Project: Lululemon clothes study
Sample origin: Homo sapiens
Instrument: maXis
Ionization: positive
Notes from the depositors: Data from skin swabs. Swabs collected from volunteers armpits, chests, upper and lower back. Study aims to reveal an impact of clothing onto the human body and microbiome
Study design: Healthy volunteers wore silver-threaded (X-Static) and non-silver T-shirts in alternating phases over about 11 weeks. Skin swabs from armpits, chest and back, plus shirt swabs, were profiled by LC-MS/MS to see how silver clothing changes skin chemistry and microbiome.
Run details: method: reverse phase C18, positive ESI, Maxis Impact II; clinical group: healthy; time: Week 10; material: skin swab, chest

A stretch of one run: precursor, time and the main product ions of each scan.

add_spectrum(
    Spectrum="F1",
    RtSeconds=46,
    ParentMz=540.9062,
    productMz=[173.154, 115.113, 117.092, 175.131, 231.196, 233.176, 291.219, 204.153, 309.231, 503.358, 349.253, 231.131, 395.070, 185.143, 234.224, 408.305, 195.144, 292.222],
    h=[100, 63, 51, 46, 27, 26, 14, 13, 13, 13, 13, 11, 11, 10, 10, 10, 10, 10]
)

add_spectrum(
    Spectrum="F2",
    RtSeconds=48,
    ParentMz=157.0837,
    productMz=[157.084, 141.057, 97.029, 122.962, 139.077, 96.974],
    h=[100, 27, 13, 13, 13, 10]
)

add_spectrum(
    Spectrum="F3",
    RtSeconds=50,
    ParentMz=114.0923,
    productMz=[114.090, 114.060, 114.115],
    h=[100, 17, 16]
)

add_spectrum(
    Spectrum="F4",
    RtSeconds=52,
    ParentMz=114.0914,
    productMz=[114.092, 95.087],
    h=[100, 16]
)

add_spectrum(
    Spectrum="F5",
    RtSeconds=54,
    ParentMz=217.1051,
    productMz=[217.102, 84.044, 171.075, 199.057, 198.964, 98.099, 181.084, 212.116, 98.077, 199.088, 209.067, 171.101],
    h=[100, 16, 13, 13, 13, 12, 12, 12, 10, 10, 9, 8]
)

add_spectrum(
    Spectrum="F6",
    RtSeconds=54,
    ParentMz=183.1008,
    productMz=[102.089, 159.965, 165.095, 166.098, 137.120, 183.099, 125.062, 141.955, 108.931, 131.974, 165.024, 165.052, 177.973, 155.074, 161.969, 155.158, 123.050],
    h=[100, 54, 41, 37, 31, 29, 26, 24, 23, 21, 21, 21, 20, 16, 15, 13, 8]
)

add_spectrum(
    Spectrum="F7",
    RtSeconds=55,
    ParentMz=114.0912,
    productMz=[114.091, 76.417],
    h=[100, 5]
)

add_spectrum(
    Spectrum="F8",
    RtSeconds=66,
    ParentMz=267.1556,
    productMz=[267.156, 101.062, 207.117, 111.081, 107.087, 251.113, 153.084, 191.125, 210.091, 165.096, 231.164, 249.089, 231.143, 119.080, 251.204, 251.226, 221.079],
    h=[100, 29, 28, 26, 23, 23, 21, 21, 21, 20, 20, 20, 18, 17, 17, 17, 16]
)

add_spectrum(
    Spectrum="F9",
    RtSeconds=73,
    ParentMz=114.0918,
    productMz=[114.092, 114.066, 113.064, 114.115],
    h=[100, 21, 15, 7]
)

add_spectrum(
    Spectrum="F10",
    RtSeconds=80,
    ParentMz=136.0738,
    productMz=[136.074, 100.994],
    h=[100, 11]
)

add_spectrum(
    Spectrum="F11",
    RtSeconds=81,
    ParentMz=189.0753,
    productMz=[171.065, 146.061, 84.960, 170.126, 144.078, 87.046, 118.070, 146.092, 155.054, 107.085, 143.075, 125.984, 170.061, 147.056, 162.007, 154.943],
    h=[100, 92, 69, 57, 51, 42, 38, 38, 38, 31, 31, 28, 28, 23, 20, 12]
)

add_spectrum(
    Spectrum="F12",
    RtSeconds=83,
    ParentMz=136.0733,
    productMz=[136.076, 136.134, 136.164, 136.339],
    h=[100, 5, 4, 4]
)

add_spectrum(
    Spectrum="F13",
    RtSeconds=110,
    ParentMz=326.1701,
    productMz=[326.172, 186.085, 184.045, 276.005, 287.048, 160.074, 181.080, 297.080, 303.968, 165.102, 253.157, 281.150, 166.076, 232.123, 217.013, 324.145, 282.183, 196.052],
    h=[100, 34, 33, 29, 28, 27, 27, 27, 27, 25, 23, 23, 21, 20, 19, 19, 18, 17]
)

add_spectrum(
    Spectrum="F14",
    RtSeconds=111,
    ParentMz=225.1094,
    productMz=[225.108, 99.009, 217.056, 114.095, 188.033, 215.092, 101.060, 167.109, 207.023, 209.143, 81.073, 135.086, 159.968, 99.044, 207.144, 169.087, 147.112, 181.083],
    h=[100, 20, 19, 18, 18, 18, 17, 17, 16, 16, 16, 16, 15, 14, 14, 14, 13, 13]
)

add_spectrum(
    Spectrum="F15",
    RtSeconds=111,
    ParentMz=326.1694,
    productMz=[326.168, 153.107, 152.108, 156.073, 166.114, 265.145, 110.086, 233.165, 194.097, 112.086, 324.148, 165.120, 241.119, 175.132, 244.141, 253.124, 211.103, 247.074],
    h=[100, 33, 32, 30, 30, 30, 29, 28, 27, 26, 26, 25, 25, 23, 22, 22, 21, 20]
)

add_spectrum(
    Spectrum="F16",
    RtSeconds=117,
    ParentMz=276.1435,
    productMz=[162.041, 276.146, 116.036, 257.148, 130.046, 167.106, 258.156, 169.014, 111.080, 249.100, 188.043, 97.066, 205.127, 120.080, 214.120, 115.111, 147.080, 239.137],
    h=[100, 86, 70, 48, 25, 24, 24, 23, 22, 21, 20, 19, 19, 18, 18, 16, 16, 16]
)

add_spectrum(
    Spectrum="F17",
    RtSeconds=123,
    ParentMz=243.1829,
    productMz=[243.184, 102.092, 183.105, 123.115, 132.030, 101.062, 103.089, 86.098, 115.076, 119.084, 200.141, 225.034, 144.120, 155.106, 181.058, 185.121, 197.009, 93.063],
    h=[100, 33, 11, 10, 10, 7, 6, 5, 5, 5, 5, 5, 5, 5, 5, 5, 5, 5]
)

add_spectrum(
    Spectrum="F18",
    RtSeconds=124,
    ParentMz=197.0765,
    productMz=[197.077, 179.126, 93.068, 97.121, 125.017, 135.085, 111.080, 165.055, 103.037, 166.065, 181.162, 107.050, 179.104, 126.033],
    h=[100, 27, 25, 24, 23, 23, 19, 19, 18, 17, 17, 15, 14, 5]
)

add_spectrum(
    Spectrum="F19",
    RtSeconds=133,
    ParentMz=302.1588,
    productMz=[302.160, 170.116, 137.061, 224.098, 113.063, 152.117, 114.100, 122.033, 132.103, 108.077, 213.049, 269.077, 177.114, 278.045, 181.050, 267.192, 93.094, 132.066],
    h=[100, 43, 29, 23, 22, 19, 18, 18, 18, 17, 17, 17, 17, 17, 16, 16, 15, 15]
)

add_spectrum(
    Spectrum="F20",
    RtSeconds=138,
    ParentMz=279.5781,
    productMz=[268.074, 211.065, 185.078, 127.042, 193.043, 228.104, 263.096, 278.075, 167.070, 259.068, 109.064, 163.109, 125.064, 168.019, 206.061, 235.061, 277.056, 121.035],
    h=[100, 32, 32, 30, 28, 27, 27, 26, 24, 24, 23, 23, 22, 22, 22, 22, 22, 21]
)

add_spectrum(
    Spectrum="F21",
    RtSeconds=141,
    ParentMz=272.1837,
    productMz=[272.185, 123.050, 107.046, 210.138, 269.093, 167.026, 235.126, 211.181, 228.170, 237.134, 253.159, 268.943, 99.044, 167.070, 270.178, 167.106, 255.124, 216.115],
    h=[100, 26, 25, 25, 24, 23, 23, 22, 22, 22, 22, 22, 20, 20, 20, 19, 19, 18]
)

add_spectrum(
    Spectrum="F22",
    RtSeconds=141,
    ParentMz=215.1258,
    productMz=[215.123, 197.020, 155.104, 204.993, 107.087, 139.089, 169.050, 199.921, 173.085, 197.115, 173.129],
    h=[100, 30, 26, 26, 23, 21, 21, 19, 17, 16, 15]
)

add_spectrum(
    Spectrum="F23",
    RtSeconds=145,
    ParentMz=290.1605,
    productMz=[130.052, 290.157, 176.058, 145.047, 288.172, 233.098, 161.987, 246.002, 104.006, 246.249, 173.009, 99.082, 261.072, 106.039, 165.053, 123.047, 132.030, 132.057],
    h=[100, 88, 57, 37, 32, 31, 30, 29, 28, 28, 25, 24, 23, 23, 23, 22, 22, 22]
)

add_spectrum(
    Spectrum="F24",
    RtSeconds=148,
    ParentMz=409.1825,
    productMz=[409.183, 407.194, 268.082, 347.942, 241.107, 243.056, 329.946, 229.106, 132.112, 209.126, 329.917, 341.192, 347.089, 381.202, 271.037, 124.038, 182.089, 297.134],
    h=[100, 26, 23, 19, 18, 17, 17, 16, 16, 15, 15, 15, 15, 15, 14, 14, 13, 13]
)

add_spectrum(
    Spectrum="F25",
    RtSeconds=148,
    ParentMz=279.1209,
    productMz=[279.123, 261.133, 132.100, 208.102, 169.079, 242.103, 189.099, 149.099, 167.019, 121.086, 216.130, 237.103, 187.089, 194.941, 243.133, 244.103, 261.097, 107.085],
    h=[100, 40, 39, 31, 30, 30, 28, 27, 26, 26, 26, 25, 24, 24, 24, 23, 23, 22]
)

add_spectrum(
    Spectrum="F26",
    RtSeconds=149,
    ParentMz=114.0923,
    productMz=[114.092, 97.064],
    h=[100, 11]
)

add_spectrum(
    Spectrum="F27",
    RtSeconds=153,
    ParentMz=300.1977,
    productMz=[300.200, 159.065, 202.110, 193.137, 102.093, 216.127, 123.117, 194.141, 282.136, 240.091, 217.131, 283.158, 177.093, 97.069, 161.071, 228.123, 229.126, 210.130],
    h=[100, 43, 42, 38, 37, 34, 27, 16, 14, 12, 11, 11, 10, 9, 9, 9, 9, 9]
)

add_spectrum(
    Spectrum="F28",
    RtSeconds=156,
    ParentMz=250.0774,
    productMz=[107.048, 87.040, 98.976, 234.050, 161.013, 199.064, 133.048, 239.055, 97.033, 109.073, 217.050, 234.114, 103.040, 174.098, 241.077, 193.069, 195.069, 237.025],
    h=[100, 42, 42, 39, 37, 37, 34, 31, 30, 29, 29, 29, 28, 28, 28, 27, 27, 27]
)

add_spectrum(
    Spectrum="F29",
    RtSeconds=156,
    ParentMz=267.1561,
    productMz=[267.156, 249.148, 239.078, 240.103, 222.159, 151.113, 227.003, 232.120, 231.138, 251.120, 177.088, 251.164, 187.095, 125.065, 211.098, 250.949, 248.099, 177.122],
    h=[100, 33, 31, 26, 23, 22, 21, 21, 19, 17, 16, 16, 15, 15, 15, 15, 14, 13]
)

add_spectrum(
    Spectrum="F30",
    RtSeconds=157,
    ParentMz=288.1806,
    productMz=[174.077, 288.179, 242.181, 268.062, 172.054, 281.090, 164.111, 97.063, 169.128, 148.114, 162.071, 175.081, 107.044, 255.118, 272.100, 202.031, 200.122, 128.070],
    h=[100, 31, 26, 19, 17, 17, 15, 14, 14, 13, 13, 13, 12, 12, 12, 12, 11, 11]
)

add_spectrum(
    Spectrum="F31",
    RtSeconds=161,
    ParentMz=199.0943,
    productMz=[199.095, 189.077, 182.126, 110.067, 165.027, 183.103, 166.065, 183.142, 95.050, 138.079, 165.127, 181.072, 153.104],
    h=[100, 17, 16, 15, 15, 14, 13, 13, 12, 12, 11, 9, 8]
)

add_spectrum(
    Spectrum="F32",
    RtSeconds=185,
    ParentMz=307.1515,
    productMz=[307.149, 115.079, 194.091, 291.099, 260.075, 202.106, 245.102, 149.119, 170.072, 171.063, 189.069, 244.131, 263.115, 193.085, 207.094, 210.077, 258.875, 293.698],
    h=[100, 21, 20, 18, 16, 15, 15, 14, 13, 13, 13, 13, 13, 13, 13, 13, 12, 12]
)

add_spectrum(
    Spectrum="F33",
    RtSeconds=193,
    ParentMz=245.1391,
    productMz=[135.113, 95.087, 113.060, 139.110, 121.099, 139.185, 143.106, 157.099, 111.116, 191.106, 140.108, 198.193, 211.140, 133.100, 181.125, 191.147, 216.088, 194.154],
    h=[100, 91, 86, 86, 83, 83, 83, 83, 77, 77, 74, 71, 71, 63, 63, 63, 63, 60]
)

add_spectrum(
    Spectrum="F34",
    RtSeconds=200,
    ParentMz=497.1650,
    productMz=[169.050, 151.041, 185.083, 279.141, 314.085, 267.158, 434.651, 253.070, 212.064, 251.125, 205.132, 313.088, 463.372, 495.262, 397.122, 120.081, 139.046, 204.110],
    h=[100, 76, 55, 38, 37, 34, 33, 32, 31, 27, 27, 27, 27, 27, 26, 25, 25, 25]
)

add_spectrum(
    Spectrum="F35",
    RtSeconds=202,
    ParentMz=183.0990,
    productMz=[183.099, 137.132, 138.139, 95.085, 148.074, 165.134, 159.968, 125.100, 137.100, 155.146, 166.129, 165.092, 161.108, 100.079, 155.084, 156.140, 165.001, 155.109],
    h=[100, 21, 18, 18, 18, 17, 15, 14, 14, 14, 14, 13, 11, 11, 11, 11, 10, 9]
)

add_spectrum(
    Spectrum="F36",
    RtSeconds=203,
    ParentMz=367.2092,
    productMz=[367.211, 365.198, 251.127, 252.134, 319.204, 306.280, 309.167, 349.205, 271.919, 293.138, 114.092, 167.073, 252.190, 167.111, 111.080, 175.005, 209.112, 147.071],
    h=[100, 27, 23, 22, 16, 13, 12, 12, 11, 11, 10, 10, 10, 9, 9, 9, 9, 8]
)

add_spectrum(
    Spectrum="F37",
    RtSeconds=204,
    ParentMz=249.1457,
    productMz=[249.146, 213.148, 175.127, 115.079, 143.105, 204.136, 207.100, 233.137, 109.027, 173.059, 239.018, 91.057, 153.080, 190.130, 191.134, 176.077, 202.090, 231.083],
    h=[100, 12, 11, 10, 10, 10, 10, 10, 9, 9, 9, 8, 7, 7, 7, 7, 7, 5]
)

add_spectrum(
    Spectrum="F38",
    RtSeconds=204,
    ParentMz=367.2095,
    productMz=[367.210, 349.206, 365.229, 251.128, 275.915, 348.143, 290.105, 365.184, 201.018, 165.056, 336.135, 191.059, 257.234, 233.085, 133.064, 170.075, 211.187, 252.181],
    h=[100, 32, 24, 22, 22, 21, 19, 19, 19, 18, 18, 17, 16, 15, 14, 14, 14, 14]
)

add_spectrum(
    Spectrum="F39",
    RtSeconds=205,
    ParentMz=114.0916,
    productMz=[114.092, 106.037],
    h=[100, 4]
)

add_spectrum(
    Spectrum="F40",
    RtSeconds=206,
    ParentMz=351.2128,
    productMz=[351.215, 235.095, 277.105, 185.098, 235.119, 317.269, 275.247, 164.080, 227.128, 349.153, 205.139, 207.063, 320.669, 349.198, 331.156, 133.041, 305.121, 113.060],
    h=[100, 16, 14, 11, 10, 10, 9, 9, 9, 9, 9, 9, 9, 9, 9, 8, 8, 8]
)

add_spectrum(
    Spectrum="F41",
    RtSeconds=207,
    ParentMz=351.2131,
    productMz=[351.212, 235.098, 333.157, 277.110, 173.064, 282.088, 293.121, 191.081, 184.072, 349.198, 99.042, 123.084, 270.104, 109.065, 334.163, 211.069, 248.039, 167.106],
    h=[100, 17, 15, 13, 13, 12, 12, 11, 11, 11, 10, 10, 10, 10, 10, 9, 9, 9]
)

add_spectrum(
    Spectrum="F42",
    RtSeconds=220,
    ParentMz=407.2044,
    productMz=[407.207, 251.126, 391.187, 275.127, 236.129, 153.053, 178.069, 284.118, 359.954, 154.094, 354.113, 390.157, 127.075, 157.087, 289.159, 321.100, 405.224, 165.086],
    h=[100, 58, 31, 26, 16, 16, 16, 15, 15, 14, 14, 14, 13, 13, 13, 13, 13, 13]
)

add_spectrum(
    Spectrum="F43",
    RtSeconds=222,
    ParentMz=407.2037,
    productMz=[407.204, 405.188, 251.123, 183.100, 293.138, 233.112, 212.108, 125.093, 253.071, 371.194, 217.070, 289.156, 246.083, 321.896, 240.044, 324.194, 360.982, 405.254],
    h=[100, 40, 30, 18, 18, 16, 15, 14, 13, 12, 12, 11, 11, 11, 10, 10, 10, 10]
)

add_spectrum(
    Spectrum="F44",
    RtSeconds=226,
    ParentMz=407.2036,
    productMz=[407.205, 167.101, 405.187, 139.075, 170.028, 298.155, 330.091, 266.122, 321.168, 111.079, 255.092, 307.187, 335.179, 157.100, 211.144, 95.084, 392.218, 188.122],
    h=[100, 46, 39, 38, 33, 32, 32, 32, 32, 29, 28, 27, 27, 25, 25, 25, 25, 24]
)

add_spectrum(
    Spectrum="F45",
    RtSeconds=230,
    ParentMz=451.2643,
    productMz=[451.264, 449.250, 449.210, 235.138, 304.181, 431.216, 250.173, 101.100, 255.104, 335.186, 190.121, 421.152, 393.231, 168.078, 237.121, 286.109, 390.259, 239.070],
    h=[100, 88, 39, 39, 39, 35, 34, 33, 33, 32, 31, 31, 30, 29, 29, 29, 28, 28]
)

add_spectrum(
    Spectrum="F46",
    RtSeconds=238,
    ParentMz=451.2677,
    productMz=[451.265, 449.249, 270.217, 428.701, 337.201, 173.152, 186.087, 205.081, 259.160, 271.096, 323.212, 137.062, 225.109, 190.129, 109.100, 113.073, 367.270, 99.044],
    h=[100, 38, 24, 22, 22, 20, 19, 19, 19, 19, 19, 18, 18, 17, 16, 16, 16, 16]
)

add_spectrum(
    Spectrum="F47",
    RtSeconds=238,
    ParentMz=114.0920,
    productMz=[114.092, 94.945],
    h=[100, 6]
)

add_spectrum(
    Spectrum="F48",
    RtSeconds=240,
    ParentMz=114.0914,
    productMz=[114.092, 90.099],
    h=[100, 15]
)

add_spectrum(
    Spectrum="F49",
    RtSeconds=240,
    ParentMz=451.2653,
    productMz=[451.261, 335.181, 449.248, 335.200, 317.180, 121.046, 173.097, 251.125, 288.022, 227.119, 251.182, 303.129, 341.173, 377.208, 169.102, 235.108, 273.040, 339.223],
    h=[100, 32, 30, 28, 21, 20, 20, 20, 20, 19, 19, 19, 19, 19, 19, 19, 19, 19]
)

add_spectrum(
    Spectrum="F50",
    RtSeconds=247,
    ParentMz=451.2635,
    productMz=[451.265, 449.251, 414.220, 433.215, 449.177, 309.166, 171.102, 185.081, 325.059, 121.102, 235.108, 331.206, 333.166, 359.187, 83.047, 141.055, 178.059, 227.135],
    h=[100, 31, 23, 19, 17, 17, 16, 15, 15, 14, 14, 14, 14, 14, 13, 13, 13, 13]
)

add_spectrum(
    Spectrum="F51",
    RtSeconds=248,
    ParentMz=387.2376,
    productMz=[387.238, 189.111, 350.227, 171.099, 183.006, 361.281, 177.019, 143.106, 263.141, 267.068, 227.050, 279.116, 283.086, 153.092, 230.898, 123.077, 137.101, 227.107],
    h=[100, 42, 34, 33, 31, 31, 30, 29, 29, 27, 26, 26, 26, 26, 26, 25, 25, 25]
)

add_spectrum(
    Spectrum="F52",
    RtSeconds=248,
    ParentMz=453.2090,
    productMz=[453.208, 451.265, 251.129, 403.999, 335.186, 186.071, 357.039, 185.092, 428.208, 433.262, 310.164, 122.105, 217.097, 232.059, 182.094, 251.163, 281.068, 398.951],
    h=[100, 69, 34, 25, 22, 21, 21, 19, 19, 19, 17, 17, 17, 17, 16, 16, 16, 16]
)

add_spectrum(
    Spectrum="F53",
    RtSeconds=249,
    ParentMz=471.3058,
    productMz=[471.308, 102.092, 123.115, 184.171, 469.252, 137.058, 111.081, 187.100, 457.243, 242.147, 357.194, 356.156, 451.279, 113.058, 426.166, 201.052, 382.210, 469.212],
    h=[100, 72, 26, 26, 26, 20, 20, 19, 19, 18, 18, 17, 17, 16, 16, 16, 16, 15]
)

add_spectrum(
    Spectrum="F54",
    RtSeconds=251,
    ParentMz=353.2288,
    productMz=[353.229, 281.260, 152.101, 192.170, 191.103, 99.029, 271.917, 154.101, 109.108, 189.096, 93.059, 266.207, 149.095, 161.084, 165.125, 231.110, 129.092, 177.130],
    h=[100, 18, 17, 16, 15, 15, 15, 14, 13, 13, 12, 12, 12, 12, 12, 12, 11, 11]
)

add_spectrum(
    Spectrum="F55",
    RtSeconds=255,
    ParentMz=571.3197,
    productMz=[571.325, 371.222, 569.255, 479.271, 382.213, 202.105, 403.895, 482.410, 272.150, 190.122, 283.113, 382.174, 569.368, 204.071, 219.118, 231.134, 240.134, 277.189],
    h=[100, 36, 21, 21, 20, 19, 19, 19, 18, 17, 17, 17, 17, 16, 16, 16, 16, 16]
)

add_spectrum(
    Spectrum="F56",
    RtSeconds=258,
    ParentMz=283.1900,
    productMz=[219.137, 176.150, 164.110, 181.121, 240.228, 220.137, 189.094, 177.089, 191.130, 207.145, 209.047, 221.146, 266.144, 164.079, 219.099, 178.093, 191.102, 249.150],
    h=[100, 28, 27, 26, 26, 24, 23, 22, 22, 22, 22, 22, 22, 21, 21, 20, 19, 18]
)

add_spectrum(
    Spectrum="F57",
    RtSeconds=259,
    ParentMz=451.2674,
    productMz=[415.235, 245.136, 451.261, 416.235, 449.247, 227.127, 233.133, 397.223, 156.092, 433.242, 173.079, 246.152, 406.054, 97.100, 189.124, 227.272, 263.141, 351.338],
    h=[100, 91, 62, 41, 39, 33, 29, 29, 26, 25, 22, 21, 21, 21, 21, 20, 20, 20]
)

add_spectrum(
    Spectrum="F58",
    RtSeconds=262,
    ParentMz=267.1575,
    productMz=[267.155, 154.094, 209.117, 191.106, 249.145, 111.077, 137.135, 231.210, 163.081, 193.093, 99.046, 221.147, 250.186, 250.095, 248.052, 208.139],
    h=[100, 29, 27, 23, 23, 22, 22, 22, 17, 17, 16, 16, 15, 14, 13, 12]
)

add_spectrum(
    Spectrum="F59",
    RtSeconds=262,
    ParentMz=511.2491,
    productMz=[511.251, 309.173, 368.230, 401.150, 509.263, 437.255, 370.343, 109.025, 143.087, 177.088, 189.132, 267.158, 301.154, 237.150, 275.075, 459.267, 465.227, 309.208],
    h=[100, 28, 23, 21, 21, 21, 20, 20, 20, 20, 20, 20, 20, 18, 18, 18, 18, 18]
)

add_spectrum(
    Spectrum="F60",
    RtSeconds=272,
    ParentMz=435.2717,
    productMz=[435.271, 433.252, 315.168, 426.334, 227.137, 215.089, 250.170, 310.108, 418.166, 119.091, 157.084, 245.137, 337.198, 375.213, 399.228, 418.232, 249.135, 319.005],
    h=[100, 41, 26, 26, 20, 19, 17, 17, 17, 17, 17, 16, 16, 16, 16, 16, 16, 16]
)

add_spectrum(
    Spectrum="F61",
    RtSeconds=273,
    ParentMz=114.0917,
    productMz=[114.092, 113.060, 114.247],
    h=[100, 28, 3]
)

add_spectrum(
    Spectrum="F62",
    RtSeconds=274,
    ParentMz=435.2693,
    productMz=[435.270, 433.255, 227.131, 208.996, 418.187, 214.053, 249.148, 295.078, 245.146, 299.118, 418.272, 228.132, 384.135, 135.083, 219.103, 283.092, 415.122, 417.252],
    h=[100, 60, 36, 31, 31, 30, 29, 29, 26, 26, 26, 23, 23, 22, 22, 22, 22, 22]
)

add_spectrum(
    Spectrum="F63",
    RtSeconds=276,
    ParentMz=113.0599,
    productMz=[113.062, 95.085, 96.078],
    h=[100, 8, 6]
)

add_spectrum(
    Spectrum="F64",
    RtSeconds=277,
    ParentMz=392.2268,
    productMz=[113.060, 392.228, 114.064, 375.201, 113.113, 296.915, 323.091, 109.106, 251.091, 137.095, 248.202, 376.206, 155.102, 211.135, 243.031, 255.099, 269.162, 235.154],
    h=[100, 27, 23, 9, 5, 5, 5, 4, 4, 4, 3, 3, 3, 3, 3, 3, 3, 3]
)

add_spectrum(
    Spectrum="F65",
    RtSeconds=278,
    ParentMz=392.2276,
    productMz=[113.059, 392.228, 373.230, 114.064, 98.999, 173.108, 314.151, 329.281, 183.111, 375.215, 292.195, 173.153, 357.250, 150.093, 277.209, 102.094, 113.084, 123.084],
    h=[100, 29, 17, 16, 12, 12, 11, 11, 11, 11, 10, 9, 9, 9, 9, 8, 8, 8]
)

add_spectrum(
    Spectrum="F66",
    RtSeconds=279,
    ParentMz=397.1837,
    productMz=[397.182, 395.245, 263.238, 378.282, 394.200, 395.207, 285.127, 149.094, 217.123, 261.046, 246.139, 338.113, 361.255, 247.046, 249.141, 278.168, 184.056, 190.133],
    h=[100, 28, 23, 21, 21, 18, 18, 17, 17, 17, 16, 16, 16, 16, 16, 16, 15, 15]
)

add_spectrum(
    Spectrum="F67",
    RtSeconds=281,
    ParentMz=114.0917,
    productMz=[114.092, 114.060, 114.149, 113.751],
    h=[100, 13, 12, 11]
)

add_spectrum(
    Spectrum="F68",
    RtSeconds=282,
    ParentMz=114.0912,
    productMz=[114.092, 100.944],
    h=[100, 15]
)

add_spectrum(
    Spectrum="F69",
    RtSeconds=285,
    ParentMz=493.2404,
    productMz=[493.242, 306.095, 178.096, 249.108, 193.055, 285.147, 491.267, 332.774, 113.092, 97.065, 179.102, 253.131, 109.096, 167.078, 206.133, 417.251, 408.173, 491.326],
    h=[100, 13, 12, 10, 10, 10, 9, 9, 8, 8, 8, 8, 8, 8, 8, 8, 7, 7]
)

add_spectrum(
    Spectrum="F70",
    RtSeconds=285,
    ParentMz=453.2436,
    productMz=[453.249, 451.273, 268.127, 301.189, 245.148, 391.217, 125.095, 165.091, 137.137, 209.166, 276.226, 415.306, 450.078, 451.203, 209.117, 248.168, 293.111, 223.130],
    h=[100, 30, 23, 21, 20, 20, 19, 17, 16, 16, 15, 15, 15, 15, 15, 15, 15, 14]
)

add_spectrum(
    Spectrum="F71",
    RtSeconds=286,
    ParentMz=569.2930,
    productMz=[569.291, 395.201, 177.057, 481.251, 381.186, 305.152, 562.714, 567.306, 279.159, 220.112, 205.093, 371.693, 397.219, 267.117, 385.221, 383.198, 423.208, 317.130],
    h=[100, 41, 33, 30, 26, 24, 24, 24, 23, 22, 22, 22, 21, 20, 20, 20, 20, 18]
)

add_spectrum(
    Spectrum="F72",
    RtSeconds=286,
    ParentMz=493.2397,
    productMz=[493.242, 491.229, 271.125, 155.111, 97.062, 186.147, 194.082, 323.187, 385.131, 183.100, 221.094, 161.093, 211.109, 231.040, 95.085, 187.064, 224.095, 231.086],
    h=[100, 30, 30, 29, 28, 28, 27, 26, 25, 24, 24, 24, 24, 24, 23, 23, 23, 23]
)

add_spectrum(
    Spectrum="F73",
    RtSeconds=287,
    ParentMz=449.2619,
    productMz=[449.259, 121.037, 133.067, 424.182, 432.249, 245.218, 431.208, 431.251, 128.118, 192.046, 446.316, 91.056, 99.044, 247.096, 269.151, 177.092, 197.135, 396.171],
    h=[100, 23, 23, 17, 16, 15, 15, 15, 14, 14, 14, 13, 13, 13, 13, 12, 12, 12]
)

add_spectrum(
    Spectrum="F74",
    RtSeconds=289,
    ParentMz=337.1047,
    productMz=[337.100, 212.877, 110.063, 272.139, 335.142, 123.002, 139.077, 167.036, 317.179, 317.725, 335.310, 319.186, 235.169, 241.162, 293.213, 335.179, 201.114, 335.221],
    h=[100, 25, 24, 21, 20, 19, 19, 19, 19, 19, 19, 18, 17, 17, 15, 15, 14, 14]
)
